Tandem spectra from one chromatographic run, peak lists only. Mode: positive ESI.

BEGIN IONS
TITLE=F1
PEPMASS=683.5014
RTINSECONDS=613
81.0307 71
87.0439 49
99.0806 63
115.0746 40
117.0898 75
175.1333 52
186.1257 49
215.1429 51
233.1735 34
247.8313 51
248.1619 35
267.1763 64
305.8730 33
306.2115 34
313.2010 39
325.2227 35
337.1079 38
338.1107 53
351.2270 44
365.1341 68
366.1375 68
380.2477 33
389.2564 44
409.2687 54
438.2908 64
447.2914 75
467.3075 51
467.8120 50
505.3390 54
554.3754 34
621.4191 59
679.4642 100
END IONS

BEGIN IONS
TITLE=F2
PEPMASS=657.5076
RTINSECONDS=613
81.0344 8
99.0429 6
117.0992 8
186.1221 6
244.1700 6
255.1562 9
267.1785 7
291.2121 6
306.1880 9
317.1349 13
317.1724 65
318.1738 20
331.1771 7
337.1117 12
346.2362 6
365.1413 6
371.2545 7
375.2520 15
375.2989 7
401.2684 12
434.4466 6
437.1871 7
467.2606 8
525.3752 7
601.4800 8
621.4199 7
646.6959 7
654.4364 13
654.5337 28
654.9246 16
655.3830 8
655.4366 7
655.4984 9
655.5624 23
655.9339 7
657.5060 100
END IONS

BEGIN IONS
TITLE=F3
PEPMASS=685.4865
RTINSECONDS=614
81.0329 40
87.0429 34
99.0798 35
117.0923 71
175.1324 40
186.1217 46
233.1750 41
244.1655 53
247.8301 42
248.1678 30
267.1783 50
273.1903 26
305.8770 62
306.2063 29
325.2225 36
389.2473 47
409.2669 35
429.2819 33
438.2896 43
447.2965 58
467.3082 47
487.3231 26
496.3336 34
505.3380 53
525.3503 36
563.3763 57
621.4205 62
622.4230 32
679.4617 67
680.4686 30
685.4873 100
END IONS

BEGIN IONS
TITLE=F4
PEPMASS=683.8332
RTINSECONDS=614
81.0308 41
87.0450 50
99.0808 40
117.0909 99
157.1020 35
157.1210 39
175.1328 47
186.1242 50
233.1740 40
244.1665 48
267.1785 36
302.2104 37
305.8699 40
306.2068 33
325.2200 49
365.1349 34
366.1442 40
389.2520 46
409.2710 42
438.2857 58
438.7887 39
447.2940 92
467.3126 60
496.3319 43
496.8340 32
505.3340 63
525.3518 34
563.3746 48
621.4202 46
679.4698 100
680.4642 39
END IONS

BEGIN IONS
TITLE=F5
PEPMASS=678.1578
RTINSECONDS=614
81.0318 9
87.0438 10
117.0897 15
157.1214 5
175.1337 7
233.1784 4
234.1771 5
247.8307 10
267.1767 9
286.8586 6
313.2046 5
325.2182 6
331.2121 6
337.1056 45
338.1115 11
351.2253 5
365.1361 100
366.1414 12
380.2493 4
380.7468 4
389.2547 5
409.2685 9
438.2891 8
447.2954 11
467.3115 11
495.2633 6
496.3345 7
496.8338 7
505.3315 7
554.8739 4
563.3735 6
583.4003 5
621.4138 4
663.4553 6
675.5000 8
676.5005 4
END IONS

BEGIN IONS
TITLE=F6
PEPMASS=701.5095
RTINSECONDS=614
101.0683 4
115.0737 5
325.2198 4
327.2250 5
337.1025 5
361.1981 5
365.1337 14
386.2325 5
401.2373 8
417.2675 5
418.0291 4
419.2514 23
427.2622 5
437.7950 4
447.3019 5
467.3079 5
512.6731 4
633.4313 7
648.6364 5
660.4555 8
679.1888 5
698.0011 7
698.4596 43
698.5578 13
698.7456 5
698.9067 7
698.9521 36
699.4769 25
699.5671 11
699.9724 15
701.5143 100
END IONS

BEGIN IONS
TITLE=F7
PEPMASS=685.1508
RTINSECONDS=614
87.0443 39
99.0799 48
117.0912 70
157.1225 27
175.1343 30
186.1247 25
215.1471 38
233.1748 45
244.1664 37
247.8292 47
267.1776 46
273.1860 30
305.8704 42
306.2071 23
325.2174 45
344.9017 24
363.9131 27
389.2533 41
409.2664 32
438.2898 32
447.2968 45
496.3298 29
496.8359 24
505.3345 39
525.3545 24
563.3778 42
621.4187 42
622.4216 25
679.4656 81
679.8095 32
680.4664 24
685.1504 100
END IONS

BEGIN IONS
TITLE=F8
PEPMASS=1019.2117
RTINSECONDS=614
87.0441 1
101.0952 1
117.0905 1
157.1238 1
175.1348 1
447.2929 2
448.3063 1
505.3365 1
563.3763 2
564.3855 1
619.4055 1
621.4158 2
622.4120 1
679.4570 2
680.4557 1
701.5078 1
737.5068 2
738.5131 1
795.5422 3
796.5560 1
853.5887 2
854.5914 1
911.6313 1
912.6427 1
969.6799 1
994.6805 1
995.1842 2
995.6857 1
1015.2147 2
1015.7065 4
1016.2278 11
1016.7292 11
1017.2361 7
1017.4294 1
1017.6888 22
1019.2110 100
END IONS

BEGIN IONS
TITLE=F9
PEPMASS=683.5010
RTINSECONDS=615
81.0302 47
99.0805 79
117.0907 79
175.1333 42
186.1264 49
215.1456 40
233.1757 52
244.1655 34
247.8310 34
267.1790 50
305.8716 34
306.2068 45
325.2187 39
366.1416 39
380.2467 44
389.2494 67
409.2679 51
438.2861 69
438.7943 42
447.2924 60
467.3082 54
495.2655 69
496.3287 50
496.8365 37
505.3353 75
525.3489 48
551.3348 44
554.3717 38
563.3785 37
621.4169 65
663.4537 100
664.4604 54
679.4658 97
680.4723 39
END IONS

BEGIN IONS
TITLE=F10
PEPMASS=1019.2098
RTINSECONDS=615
87.0429 2
99.0800 1
117.0913 1
233.1763 1
355.2812 1
389.2495 1
447.2917 1
503.3184 1
505.3334 2
563.3812 1
564.3842 1
619.4049 1
621.4147 2
679.4675 2
680.4641 1
737.5033 2
738.5110 1
793.5386 1
795.5442 2
796.5468 1
853.5834 2
854.5804 1
911.6238 1
912.6289 1
969.6792 1
994.6787 1
995.1812 1
995.6839 1
1015.2051 3
1015.7076 4
1016.1178 1
1016.2307 12
1016.7302 13
1017.2343 8
1017.6836 19
1019.2089 100
END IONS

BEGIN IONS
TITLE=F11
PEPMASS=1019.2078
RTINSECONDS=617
87.0426 1
99.0801 1
117.0895 1
157.1016 1
157.1144 1
175.1322 1
233.1748 1
389.2489 1
447.2928 1
505.3336 1
563.3801 1
621.4200 3
622.4171 1
679.4609 2
680.4615 1
737.5063 2
738.5074 1
795.5438 3
796.5491 1
853.5854 2
854.5895 1
911.6245 1
912.6226 1
969.6633 1
970.6761 1
994.6846 1
995.6872 1
996.1876 1
1015.2025 1
1015.7115 2
1016.2293 10
1016.3939 1
1016.7307 12
1017.2322 7
1017.6849 14
1019.2086 100
END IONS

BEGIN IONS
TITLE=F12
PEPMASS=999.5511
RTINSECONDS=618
337.1042 100
338.1071 19
339.1114 2
685.4338 19
686.4320 7
END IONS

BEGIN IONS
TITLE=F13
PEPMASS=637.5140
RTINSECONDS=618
81.0288 3
81.0651 2
87.0430 2
101.0712 2
109.0835 2
115.0744 2
172.0658 3
226.9444 4
234.2761 3
239.0997 3
257.1778 3
267.1836 3
276.0928 2
276.1510 3
287.1913 4
293.1582 2
309.2573 2
311.3103 2
323.1404 2
325.1925 16
326.2036 3
337.1014 7
337.2346 2
338.0991 4
357.2737 6
371.2453 2
433.0731 2
545.6072 3
563.5002 2
569.3193 2
589.3796 2
630.9553 2
634.5399 2
635.3560 2
635.4981 5
637.5143 100
END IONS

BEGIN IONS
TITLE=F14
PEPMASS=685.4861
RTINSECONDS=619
99.0797 65
117.0905 53
157.1209 40
175.1329 49
186.1238 59
215.1445 57
233.1745 35
244.1644 46
247.8296 59
267.1773 93
273.1866 46
286.8587 47
305.8716 67
306.2079 32
325.2198 62
380.2465 32
389.2531 47
409.2639 44
438.2888 44
447.2930 64
467.3104 53
496.3325 43
505.3353 68
525.3497 30
563.3766 54
621.4189 70
679.4642 100
679.8125 48
680.1420 35
680.4651 38
END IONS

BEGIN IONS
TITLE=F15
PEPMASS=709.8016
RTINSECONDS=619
306.2140 3
337.1009 5
338.1088 5
365.1360 99
366.1383 33
367.1461 8
387.2419 4
401.2321 5
495.2729 4
552.8695 4
638.5143 5
661.4391 5
686.8013 94
687.1372 100
687.4705 68
687.6483 4
687.8126 19
688.1330 9
688.4863 7
705.6910 5
705.8121 7
706.1535 24
706.4838 28
706.5765 5
706.8185 20
707.1089 5
707.1571 8
707.4133 3
707.4861 13
707.6094 4
END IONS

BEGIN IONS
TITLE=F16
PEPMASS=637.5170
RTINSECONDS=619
141.1579 5
159.1155 5
186.1084 4
200.1181 4
201.0213 4
203.0729 7
203.1837 9
226.1166 5
258.1667 8
283.1493 5
310.2957 4
323.1221 6
325.1992 13
326.2094 4
337.0382 4
337.1064 21
357.2807 24
409.2672 6
440.9848 5
467.3684 7
479.3153 4
569.3206 7
588.3885 6
590.2488 5
611.0267 5
617.0229 4
617.4205 7
622.5626 10
623.5120 4
634.4207 9
635.4709 9
635.5423 7
637.5141 100
END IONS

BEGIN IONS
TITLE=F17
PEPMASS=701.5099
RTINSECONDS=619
87.0423 7
117.0950 7
206.1378 11
209.1593 6
215.1524 7
267.1775 10
305.8654 9
337.1063 10
359.2296 8
365.1334 13
389.2184 7
417.2719 6
419.2524 32
420.2528 7
423.2596 6
427.3087 6
445.2714 10
447.2849 7
494.3062 7
661.4684 6
686.8069 8
697.5427 9
698.4551 67
698.5349 7
698.7036 6
698.9552 63
699.4656 36
699.5450 15
699.9788 47
701.5085 100
END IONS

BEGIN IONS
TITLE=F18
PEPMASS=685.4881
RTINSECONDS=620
87.0446 42
99.0806 62
101.0966 48
117.0903 84
157.1210 38
175.1330 40
215.1458 39
233.1749 46
244.1667 35
247.8297 73
267.1780 86
273.1873 53
286.8595 38
305.8720 86
325.2202 66
363.9135 34
380.2433 39
389.2531 76
409.2668 48
438.2903 68
447.2921 69
467.3095 46
496.3300 50
505.3347 64
525.3511 33
563.3759 59
621.4183 76
679.4611 100
679.8143 38
680.4694 48
END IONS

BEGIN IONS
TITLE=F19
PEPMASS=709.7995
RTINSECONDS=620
186.1286 5
243.1020 4
365.1362 94
366.1369 38
367.1441 7
374.8929 4
399.2067 5
401.2249 4
640.4119 4
663.4636 4
670.4584 4
672.5931 4
686.1238 6
686.8016 72
686.8837 7
686.9597 6
687.1356 100
687.3664 4
687.4025 5
687.4764 60
687.5677 5
687.6383 5
687.8015 33
688.1440 11
688.4810 4
705.8196 14
706.1423 55
706.4832 38
706.6018 4
706.7275 4
706.8194 30
707.1492 6
707.4412 5
707.4980 8
707.8132 4
END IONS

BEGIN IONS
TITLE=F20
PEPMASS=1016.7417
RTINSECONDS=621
117.0908 5
157.1234 7
175.1344 4
186.1240 3
389.2544 7
447.2974 6
448.2972 3
505.3387 12
506.3406 4
563.3776 11
564.3837 3
621.4196 18
622.4241 4
679.4614 17
680.4588 3
687.4731 3
737.5067 12
738.5174 4
795.5473 14
796.5425 8
853.5888 15
854.5912 7
911.6293 9
912.6359 5
913.6320 3
969.6706 7
970.6763 3
994.6741 3
1008.2245 4
1013.7567 12
1014.2540 9
1014.7601 5
1015.2192 9
1016.7365 100
END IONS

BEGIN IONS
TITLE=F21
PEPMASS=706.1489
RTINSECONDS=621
87.0429 7
99.0808 6
117.0924 5
186.1273 4
227.8136 4
264.1830 4
337.1051 5
365.1357 100
366.1379 22
367.1355 5
389.2463 4
445.2699 6
447.2928 7
467.3076 4
679.4540 4
686.8072 48
687.1400 46
687.4741 18
687.8073 16
688.1376 4
698.8214 5
702.5191 7
703.5088 5
703.5499 4
703.8288 5
704.1600 10
704.4721 13
706.1483 62
END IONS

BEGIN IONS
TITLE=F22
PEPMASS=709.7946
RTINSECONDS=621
286.1835 2
337.1027 4
365.0820 3
365.1362 100
366.1360 20
401.2419 3
607.3808 3
671.3984 2
686.1517 4
686.6259 3
686.8076 43
687.1403 60
687.4702 40
687.8006 11
687.9552 2
688.0868 3
688.1472 7
688.8126 4
692.0059 2
705.4574 2
705.8117 11
706.1441 28
706.4850 53
706.8284 23
707.1572 18
707.4830 12
707.5732 5
707.8055 2
END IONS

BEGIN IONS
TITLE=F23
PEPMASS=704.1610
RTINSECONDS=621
81.0300 6
87.0404 7
117.0900 6
232.1057 5
233.1793 6
255.1555 5
285.8494 6
365.1353 100
366.1395 9
367.1469 6
401.2391 5
417.2510 4
419.2531 13
473.0328 4
661.5408 5
672.6285 4
686.7971 12
687.1446 18
688.1372 5
700.5409 5
701.4066 8
701.5176 58
702.1271 5
702.5121 20
704.1619 13
END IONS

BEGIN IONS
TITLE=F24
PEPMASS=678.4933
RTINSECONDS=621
81.0312 10
87.0452 6
101.0967 8
117.0903 16
157.1035 9
175.1334 12
186.1245 11
233.1763 10
244.1643 8
247.8303 12
267.1766 8
273.1831 12
325.2190 6
331.2131 7
337.1050 56
338.1076 9
351.2256 7
363.9148 6
365.1372 100
366.1398 19
380.2480 9
389.2498 14
409.2660 19
409.7708 8
438.2878 16
438.7899 12
439.2022 8
447.2951 16
467.3124 13
495.2699 6
496.3301 11
505.3320 16
551.3237 6
563.3741 9
621.4204 13
663.4594 13
END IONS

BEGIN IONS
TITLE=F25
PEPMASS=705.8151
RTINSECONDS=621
81.0320 4
87.0464 6
99.0805 4
117.0916 3
175.1332 4
286.8587 4
365.0732 5
365.1360 100
366.1395 16
367.1505 4
408.2659 3
419.2583 4
437.2840 5
467.3026 3
563.3729 3
669.4365 3
686.8009 39
687.1366 46
687.4742 24
687.8102 13
688.1438 6
699.1583 4
702.4102 3
702.4998 11
703.5013 6
703.5494 6
703.8239 15
704.1639 10
705.8126 86
END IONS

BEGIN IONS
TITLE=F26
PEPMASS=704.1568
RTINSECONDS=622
87.0437 13
99.0820 6
117.0924 6
175.1304 9
244.1421 6
273.1871 5
325.2442 5
365.1396 100
366.1392 8
394.2447 5
417.2580 12
419.2547 8
438.2838 10
447.3010 6
554.3674 7
583.3783 5
679.4539 5
686.1304 8
686.8099 25
687.1356 15
698.8301 6
700.4840 6
701.4454 8
701.5162 29
702.4113 6
702.5144 17
704.1521 10
END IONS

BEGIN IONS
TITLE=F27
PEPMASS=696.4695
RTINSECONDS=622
81.0305 8
87.0434 16
200.1245 14
247.8290 10
257.1601 9
264.1848 7
266.8371 7
273.1872 14
302.2132 10
305.8746 10
307.9945 7
314.2028 7
317.2085 7
317.8917 8
385.2504 14
387.2390 9
409.2643 7
437.7847 8
467.3204 17
477.1558 8
559.5184 7
622.4293 7
692.4619 9
692.7866 28
693.1283 15
693.4578 25
693.5474 21
693.5803 28
694.5612 11
694.6434 9
694.7178 11
694.8137 11
696.4725 100
END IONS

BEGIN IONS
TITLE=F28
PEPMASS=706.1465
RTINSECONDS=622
87.0433 5
117.0903 6
186.1249 4
244.1665 4
273.1883 4
287.1915 3
305.1990 3
324.8936 4
325.2184 3
345.2275 3
365.1365 77
366.1402 13
419.2537 8
467.3032 3
554.8712 4
686.8038 36
687.1372 36
687.4719 20
687.8044 12
699.1500 4
702.4955 5
702.8404 3
703.5226 9
703.5718 6
703.8216 7
704.1672 6
704.4885 15
706.1475 100
END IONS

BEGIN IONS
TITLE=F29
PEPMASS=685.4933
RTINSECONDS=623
99.0807 43
101.0967 39
117.0902 56
157.1213 52
175.1321 46
186.1234 49
233.1748 34
244.1697 39
247.8309 35
267.1746 40
273.1826 42
305.8703 32
325.2203 32
331.2118 32
363.9093 36
371.2397 33
380.2487 35
389.2538 60
409.2704 48
438.2886 50
438.7876 49
447.2943 89
467.3091 54
496.3316 33
496.8300 32
505.3362 63
525.3537 33
554.3749 33
563.3749 87
621.4170 100
679.4603 99
END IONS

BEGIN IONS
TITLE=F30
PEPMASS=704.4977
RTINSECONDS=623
87.0451 7
99.0801 5
115.0783 5
117.0898 8
187.1288 5
233.1786 7
285.8513 6
365.1369 100
366.1404 17
380.2508 10
389.2550 7
417.2708 5
419.2525 32
420.2579 11
466.3056 6
467.3030 7
679.4562 8
686.7986 12
687.1409 24
687.4694 7
698.4705 5
701.5141 7
702.5083 9
704.4999 20
END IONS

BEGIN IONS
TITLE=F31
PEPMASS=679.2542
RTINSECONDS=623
81.0301 7
87.0456 6
99.0801 11
117.0916 13
175.1328 6
186.1268 6
215.1448 8
228.8159 5
233.1772 5
244.1664 5
247.8287 13
267.1774 11
305.8741 7
331.2122 6
337.1046 53
338.1059 6
351.2254 5
365.1356 100
366.1385 19
380.2505 8
380.7509 5
389.2509 9
409.2686 14
438.2873 20
438.7916 5
447.2924 15
467.3083 16
496.8340 6
505.3378 9
525.3511 8
554.8743 6
563.3784 9
621.4199 12
663.4528 9
676.4598 6
677.4080 14
END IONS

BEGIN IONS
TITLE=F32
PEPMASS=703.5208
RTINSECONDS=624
81.0314 18
87.0455 15
117.0919 18
157.1032 10
229.1499 8
233.1784 7
305.2000 9
325.2213 7
365.1363 100
366.1360 8
389.2503 8
417.2591 15
419.2531 89
420.2588 29
467.7983 10
487.3220 7
495.3205 9
496.3235 11
563.3725 7
679.4585 12
681.4397 7
700.4706 8
701.4083 9
701.4697 10
701.5338 16
702.0018 8
703.5237 41
END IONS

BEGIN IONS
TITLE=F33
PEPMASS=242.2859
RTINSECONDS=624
80.9487 4
85.1003 4
115.9624 3
145.9855 3
155.9560 4
172.9799 4
175.0312 10
177.0534 4
196.1317 3
242.2832 100
END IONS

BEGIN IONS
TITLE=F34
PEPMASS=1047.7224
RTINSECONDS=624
87.0430 5
177.1238 4
233.1909 3
273.1721 2
327.1411 2
383.2773 3
621.4239 4
687.1249 3
687.4802 6
798.5580 2
806.0328 2
853.5714 3
911.6215 5
960.1595 3
988.6939 2
1018.1920 4
1018.7094 11
1019.1165 3
1019.2114 9
1019.7029 4
1020.2195 4
1024.2118 4
1038.3585 3
1039.1809 3
1044.1625 3
1044.2216 9
1044.6617 5
1044.7296 17
1045.0212 2
1045.2417 21
1045.3728 3
1045.4675 2
1045.7445 20
1047.7225 100
END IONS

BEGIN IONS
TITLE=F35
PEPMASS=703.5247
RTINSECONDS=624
81.0317 14
87.0428 12
99.0808 14
117.0915 9
157.1198 11
175.1337 10
186.1233 13
215.1454 10
247.8330 9
344.2299 9
344.9047 8
363.2407 7
365.1353 100
366.1373 13
380.2458 13
387.2349 10
409.7679 8
419.2525 69
420.2528 22
447.2966 13
467.3106 16
561.3612 9
583.4023 8
679.4617 14
699.9764 12
700.4855 14
701.5340 14
703.5178 57
END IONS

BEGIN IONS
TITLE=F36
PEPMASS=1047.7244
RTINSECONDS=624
87.0424 4
146.9127 2
157.1140 2
203.1244 2
355.2512 2
419.2545 2
433.0280 2
525.3455 3
564.3774 2
601.4259 2
622.4613 2
649.4032 3
703.5134 2
795.5381 2
796.5492 2
835.5785 2
911.6260 3
1012.2046 2
1017.6713 2
1018.2171 2
1018.6956 7
1019.2228 9
1019.7130 4
1023.7098 4
1024.2200 2
1044.2301 14
1044.6471 3
1044.7262 23
1044.9302 2
1045.1167 2
1045.2303 12
1045.7448 10
1045.9130 2
1047.7189 100
END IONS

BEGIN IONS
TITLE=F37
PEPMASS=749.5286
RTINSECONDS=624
115.0733 4
124.9329 3
132.9658 3
176.1526 3
216.8982 3
273.1686 4
305.0319 3
320.9413 3
329.2467 8
336.9509 3
337.1059 5
365.0935 2
367.2166 4
415.2432 3
419.0742 3
419.2551 100
420.2568 25
421.2617 9
461.8175 3
503.8160 2
609.6338 3
642.9316 3
692.7964 5
701.5046 8
702.4985 3
703.4230 3
703.5239 51
704.5322 24
705.4628 3
705.5345 11
744.5613 2
745.8614 3
746.5974 5
747.4777 14
747.5643 5
749.5231 5
END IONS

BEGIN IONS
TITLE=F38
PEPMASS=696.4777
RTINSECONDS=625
87.0431 22
99.0794 8
117.0900 15
175.1404 13
233.1714 13
247.1598 8
248.1678 8
257.1627 9
282.1859 9
313.1993 9
345.2287 8
365.1238 8
387.2404 7
408.2692 9
409.2719 9
437.2837 10
441.3197 8
445.2785 19
447.2932 10
467.3121 7
475.2937 8
554.3613 9
621.4390 8
630.5461 8
631.4675 8
661.4628 7
692.7915 9
693.5557 14
694.4796 13
694.5745 9
694.8144 13
694.9751 16
696.4718 100
END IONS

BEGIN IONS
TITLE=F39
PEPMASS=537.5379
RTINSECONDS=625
81.0707 5
133.0879 2
234.1496 3
238.2592 3
254.2546 4
258.3255 2
281.2928 8
282.1301 2
282.2791 100
283.2866 28
284.2992 6
294.2574 2
298.9695 2
299.3062 22
300.3064 8
302.2180 2
310.3105 5
324.3348 3
379.3355 2
403.4117 2
423.8830 2
424.1326 2
445.3727 2
470.9424 2
534.5916 3
535.4166 2
537.5388 57
END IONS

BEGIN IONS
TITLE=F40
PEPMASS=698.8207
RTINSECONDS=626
81.0319 25
87.0442 46
99.0798 31
117.0891 12
186.1189 18
200.1229 11
233.1770 21
264.1871 12
306.2091 17
380.2332 12
389.2467 13
409.2665 15
438.2866 15
438.7866 20
467.3075 26
468.3029 17
495.8302 18
496.3268 13
503.3198 24
505.3459 12
554.3765 24
559.5194 35
560.5148 14
563.3754 13
582.3842 14
582.8792 12
583.3947 11
621.3979 13
630.5449 31
695.9736 25
696.1330 63
696.3993 11
696.4758 100
696.5290 22
696.8018 30
697.1356 20
END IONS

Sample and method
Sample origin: Homo sapiens
Instrument: maXis
Material: feces
Study: Danone fermentation study
